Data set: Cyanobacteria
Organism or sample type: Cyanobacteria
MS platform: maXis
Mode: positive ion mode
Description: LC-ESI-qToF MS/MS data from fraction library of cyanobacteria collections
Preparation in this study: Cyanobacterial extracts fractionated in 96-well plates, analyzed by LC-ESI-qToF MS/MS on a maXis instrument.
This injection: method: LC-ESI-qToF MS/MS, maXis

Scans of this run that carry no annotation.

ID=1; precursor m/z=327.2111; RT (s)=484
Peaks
109.1022  36
145.1006  35
159.1235  42
261.2458  38
267.2741  33
269.2150  38
274.1416  58
282.1398  36
283.0866  44
284.7397  38
286.3181  28
287.1895  48
296.2473  35
325.2218  54
325.2812  100

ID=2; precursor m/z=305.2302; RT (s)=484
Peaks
51.0317  3
58.0229  3
58.0729  4
109.1017  6
119.0837  5
121.1026  5
122.1040  3
133.1017  3
135.1158  14
137.1309  4
147.1169  8
149.1335  9
162.0842  4
163.1464  8
175.1458  9
177.1605  4
181.1214  5
189.1637  6
190.1865  3
191.1730  3
203.1786  17
259.2422  100
259.3092  3
260.2465  19
261.2555  5
269.2285  5
287.2377  20
289.2402  3

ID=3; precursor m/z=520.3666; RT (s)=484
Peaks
101.0602  26
166.0995  32
177.1620  28
178.0869  45
194.0797  49
208.0948  44
209.1001  49
222.1096  100
223.1173  49
235.1976  27
292.1877  40
306.2022  84
307.2104  36
315.2014  27
335.2460  30
337.2032  46
348.2477  45
349.2524  52
352.2498  28
363.2554  27
371.2256  27
385.2319  44
404.2699  27
411.4653  40
502.3896  28
503.2225  30
517.3847  34
518.3240  55

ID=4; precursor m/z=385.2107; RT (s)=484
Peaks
123.1176  26
146.1211  32
149.1289  21
217.1047  22
227.1736  22
228.9105  30
245.2304  26
254.1350  21
259.2426  36
285.2066  22
287.2401  25
291.1725  22
319.2953  26
322.3088  100
323.3103  91
324.3298  24
325.2125  67
326.2131  31
327.2292  47
328.2311  23
341.1967  22
343.1922  22
345.2373  29
360.2539  23
367.3220  37
374.2723  22
377.7917  28
379.2125  34

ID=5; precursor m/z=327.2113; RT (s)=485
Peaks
186.9289  34
194.0865  23
211.1466  36
213.1291  28
253.2186  34
263.2725  27
265.1778  31
277.1808  23
283.1464  24
286.3129  46
287.1621  28
287.3138  25
288.3334  28
299.1619  25
301.1788  25
304.2326  23
324.2877  26
324.6868  23
325.1641  22
325.2702  100

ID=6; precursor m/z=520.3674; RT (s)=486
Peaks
87.9477  46
131.0717  46
194.0753  50
207.1377  49
208.1528  41
222.1115  100
236.1222  50
236.9553  48
241.0903  51
248.1742  45
250.1502  57
253.0635  50
264.1594  43
266.0956  50
278.1657  41
307.2145  41
325.2128  65
335.2381  43
343.1471  50
349.2590  82
387.2368  42
390.2616  88
391.2723  45
392.2774  48
427.2841  47
476.3112  42
518.3192  42
518.3701  58

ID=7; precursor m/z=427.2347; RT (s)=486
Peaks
122.0567  17
128.0425  10
145.1002  11
175.1122  7
178.1669  7
298.1197  8
314.2158  7
315.1230  8
327.1547  8
327.2268  15
328.2859  7
333.2006  9
345.2386  7
350.1830  8
362.8905  9
365.2979  10
367.7629  7
387.6714  7
388.2665  14
389.2792  13
391.2787  26
391.3436  7
392.2822  7
408.2588  13
424.3272  13
425.2147  7
425.2608  8
425.3233  100

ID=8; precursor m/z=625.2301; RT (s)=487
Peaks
325.2696  100
326.2709  25
440.5359  17
451.2089  48
452.2136  34
459.2742  19
465.2274  42
466.2348  40
467.2340  19
477.2612  37
492.2105  33
493.2621  31
494.2645  29
503.2461  27
504.2597  29
521.2554  33
522.2543  59
523.2375  33
538.2547  81
539.2599  23
540.2611  18
547.2303  76
548.2375  19
549.2308  18
565.2439  50
581.2681  26
607.2550  31
608.2477  26

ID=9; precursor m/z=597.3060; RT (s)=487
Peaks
140.1382  77
147.1111  86
149.0606  98
149.0970  88
151.1084  88
153.1259  95
164.1068  77
173.0982  75
224.2014  77
247.0905  82
252.0481  77
260.0790  100
267.1580  82
282.1425  77
291.2079  89
320.2590  91
347.1508  77
390.7140  77
393.2236  91
470.2198  86
491.1699  82
497.2572  84
512.2477  96
514.0418  88
514.1772  95
523.2644  89
531.2977  79
536.3322  100

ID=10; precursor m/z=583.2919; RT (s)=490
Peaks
128.9526  59
136.0718  52
143.9880  56
178.9944  60
202.0629  100
208.1302  68
214.0863  56
214.1766  59
233.1937  53
234.0545  58
278.1794  51
289.1793  51
291.2337  56
293.1965  56
310.1870  77
316.1313  53
323.2796  53
335.0820  54
385.2624  60
430.2268  51
431.2770  95
465.1974  53
513.2537  67
530.4965  52
553.3243  51
567.2338  53
581.2920  86
581.3703  59

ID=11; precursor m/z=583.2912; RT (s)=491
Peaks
106.0744  66
133.1031  59
149.1317  60
160.0716  57
171.1279  54
213.1299  62
228.1499  100
243.9485  54
245.1964  57
307.2296  63
312.9732  55
326.2813  62
335.1301  67
335.8554  59
365.2006  61
385.1686  60
388.8808  59
409.1201  78
431.2755  65
435.2076  61
443.1898  59
462.2853  56
466.3376  57
479.3755  56
513.3089  59
516.2844  57
520.2484  73
553.2038  57

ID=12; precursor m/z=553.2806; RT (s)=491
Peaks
120.1048  39
136.0581  46
136.0836  40
139.0737  37
150.0639  36
158.0387  45
187.0385  50
216.0743  35
231.0628  51
247.0853  36
292.1485  40
319.1182  46
324.9283  41
335.2211  38
350.3707  47
354.9936  38
371.2685  35
375.7838  39
419.1430  46
472.5334  38
472.9877  36
517.4426  38
518.3393  36
542.0182  36
548.6450  35
550.3833  55
550.4317  39
551.4153  100

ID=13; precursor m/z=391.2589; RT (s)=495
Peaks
100.0827  60
147.0831  65
149.0222  56
167.1453  56
171.1465  65
196.1781  68
213.0519  67
214.9996  60
237.1497  60
241.1473  67
245.1627  63
255.1332  67
265.1396  100
277.1298  63
316.0973  63
321.1199  83
323.1522  59
331.2151  58
348.2606  64
349.2289  58
351.1989  67
351.7175  71
354.7620  63
378.2382  68
387.2313  58
387.2705  71
389.2520  92
389.4784  65

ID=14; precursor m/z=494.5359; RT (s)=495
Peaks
133.1012  92
138.0503  80
147.1169  78
149.0956  73
165.0908  68
170.1145  75
185.0899  64
208.0679  71
209.1199  83
215.1426  85
220.9283  85
270.3046  76
315.2346  70
360.3046  100
366.1528  68
374.1777  68
378.2640  90
401.1662  66
427.2509  100
429.1675  75
443.6853  86
451.2283  81
453.5312  75
455.0879  68
457.3388  80
460.4228  71
462.3420  70
492.3028  71

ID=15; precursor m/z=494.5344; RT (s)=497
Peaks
130.0876  53
138.0688  66
167.1141  44
169.0517  45
189.0032  49
192.1873  49
209.0735  47
210.0731  59
213.1590  45
223.1251  58
240.1590  61
242.2885  100
270.3183  71
283.1107  54
288.9094  45
297.2147  46
321.2156  46
331.2399  73
351.2281  48
353.0953  44
355.8679  56
379.2794  62
384.1939  61
395.2565  51
453.2465  82
457.3314  46
491.2797  61
491.3751  54

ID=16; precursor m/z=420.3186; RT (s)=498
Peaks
92.0577  23
131.0835  30
136.0705  45
150.0858  27
193.1953  36
206.1500  25
220.1621  24
234.1491  24
248.1948  27
249.2067  95
250.2111  44
250.2387  24
265.1914  33
275.2303  29
278.2075  100
293.1844  24
309.1122  24
329.1982  32
355.2557  24
359.7030  28
369.6938  24
379.1935  28
382.7086  25
402.3299  90
403.2001  24
417.9212  28
418.2561  28
418.3216  28

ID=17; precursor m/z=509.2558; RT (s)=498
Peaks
90.0751  100
125.1308  61
158.0346  83
181.0880  58
211.0633  58
218.9267  58
265.0262  63
284.2901  56
293.2105  55
328.1319  61
349.6703  69
350.1654  58
364.2007  84
367.9778  61
373.1955  61
373.9994  58
379.2322  55
382.2883  59
387.2418  55
396.2455  59
406.2267  68
421.2106  69
423.2020  58
427.3386  62
465.3266  96
476.5383  61
506.4617  73
506.5497  75

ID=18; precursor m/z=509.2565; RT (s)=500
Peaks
108.9944  70
133.0963  69
135.0862  91
154.0441  83
163.1098  70
166.0943  80
177.0910  69
214.1742  78
216.0802  91
226.1345  74
259.1664  87
265.1886  76
288.9161  70
295.1940  74
304.0742  76
353.0504  69
362.1004  78
371.1636  78
372.2586  89
399.2108  89
418.2514  89
426.2211  76
427.2488  74
441.9383  80
464.7619  76
477.3214  100
506.3434  83
507.3436  78

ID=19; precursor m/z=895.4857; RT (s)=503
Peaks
176.1257  33
224.2025  37
280.1085  46
286.0952  39
349.2235  60
385.2204  45
430.9124  47
430.9671  33
434.6642  41
435.3490  42
441.2399  33
488.1953  36
497.2196  37
525.2261  41
552.3197  61
554.8246  36
565.7527  37
566.2593  39
567.2448  39
569.3478  34
575.4070  43
696.4221  100
711.3791  36
824.1006  37
824.5074  59
824.8492  37
850.7920  35
893.5098  41

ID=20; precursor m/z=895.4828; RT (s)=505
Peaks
158.9606  44
210.1335  44
211.0721  42
238.7884  50
243.9435  49
299.2008  50
351.2987  50
379.1706  52
392.2708  42
394.1768  43
416.7913  43
451.2529  68
469.2731  100
472.5116  54
502.8351  49
505.1634  44
519.2275  46
530.2361  46
547.1729  49
551.9031  45
552.3100  94
670.3943  46
696.4120  100
736.3887  43
823.5252  47
824.5132  44
824.5629  47
876.5547  49

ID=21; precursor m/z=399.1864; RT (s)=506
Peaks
97.0815  35
156.1412  36
171.1154  36
209.1201  44
229.0744  36
260.8904  35
269.9287  41
282.2242  41
286.1971  35
290.1326  36
297.2087  35
299.2287  43
311.2427  75
312.2283  37
315.2137  47
317.2131  36
317.2367  37
321.2023  38
329.1832  35
339.2882  46
355.2446  100
357.6656  41
364.3639  36
373.2692  60
377.7705  46
380.3470  37
382.3094  36
383.3452  37

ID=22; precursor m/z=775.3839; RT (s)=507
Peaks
243.0712  2
399.2101  100
400.2125  26
401.2073  10
402.2136  5

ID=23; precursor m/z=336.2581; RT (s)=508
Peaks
116.0527  100
156.9850  86
162.0873  73
167.0371  75
175.8909  59
181.1474  63
183.0163  73
184.1704  71
207.1789  64
219.0745  76
220.1066  100
221.1560  73
223.1521  76
230.0659  64
288.8725  68
289.2447  63
306.2403  69
321.1696  59
333.7295  78
334.2431  59
334.3041  61

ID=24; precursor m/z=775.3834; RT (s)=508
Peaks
399.2108  100
400.2134  15
401.2086  10

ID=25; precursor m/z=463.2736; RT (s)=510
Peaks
95.0821  14
96.0471  15
102.0675  17
135.0761  15
138.0808  16
140.0710  14
140.9603  18
169.0754  17
170.9774  16
209.0625  17
243.2908  20
262.1905  14
284.1068  21
287.0629  15
299.2294  15
303.2116  19
331.1792  15
334.0864  14
335.2175  100
336.2218  16
349.2341  38
350.2386  16
365.2703  15
374.6940  15
375.3222  16
400.0075  19
413.3021  15
461.3192  19

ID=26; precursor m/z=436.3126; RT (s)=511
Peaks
91.0564  4
101.9568  3
125.8825  3
151.0384  5
155.1454  3
188.0826  3
190.1351  4
209.0392  3
221.1856  3
226.2150  5
229.0379  3
242.2124  22
243.2112  7
244.0826  4
265.1857  3
270.2425  100
271.2455  21
272.2479  8
312.1681  3
334.1514  4
337.2616  3
349.2928  4
354.3197  3
397.1227  4
401.3773  4
419.2253  4
433.2934  10
434.2936  4

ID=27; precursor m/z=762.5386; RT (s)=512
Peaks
214.1881  2
242.2106  11
270.2439  38
271.2426  7
349.2351  20
350.2382  2
436.3383  100
436.4101  3
437.3407  29

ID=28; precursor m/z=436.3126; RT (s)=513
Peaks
170.1545  4
175.0551  2
209.0441  2
214.1452  2
214.1794  20
215.1837  8
216.1856  2
226.2131  5
242.2126  8
252.1094  2
253.2387  2
263.1477  3
270.2421  100
271.2457  15
272.2484  6
279.2400  2
296.2344  2
300.2484  2
356.6830  2
373.2999  3
394.1930  2
401.8075  2
433.2899  6
433.8334  3
434.2983  2
434.3739  2

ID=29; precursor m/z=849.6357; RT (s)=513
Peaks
121.1014  2
167.0935  2
193.8241  3
214.1808  12
226.9449  2
242.2159  2
242.9240  2
270.2411  23
271.2462  4
304.8312  2
313.2375  2
351.2692  2
371.1767  2
436.3389  100
436.7370  3
437.3396  34
437.4251  3
438.3467  5
455.1212  2
480.2258  2
510.3154  2
523.5994  4
698.1813  2

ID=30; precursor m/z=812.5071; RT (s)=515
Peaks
158.9681  9
197.0488  9
217.0940  9
253.9808  10
268.2148  8
307.1920  8
309.1064  8
349.2385  8
369.2592  8
379.9393  9
399.2100  100
400.2134  21
401.2006  18
402.2092  8
403.3400  12
415.1245  9
433.1231  8
436.3385  17
441.8180  12
454.3540  8
488.1437  8
498.2108  9
499.2285  9
520.2498  9
539.1047  8
599.2752  9
749.4653  8
810.5550  9
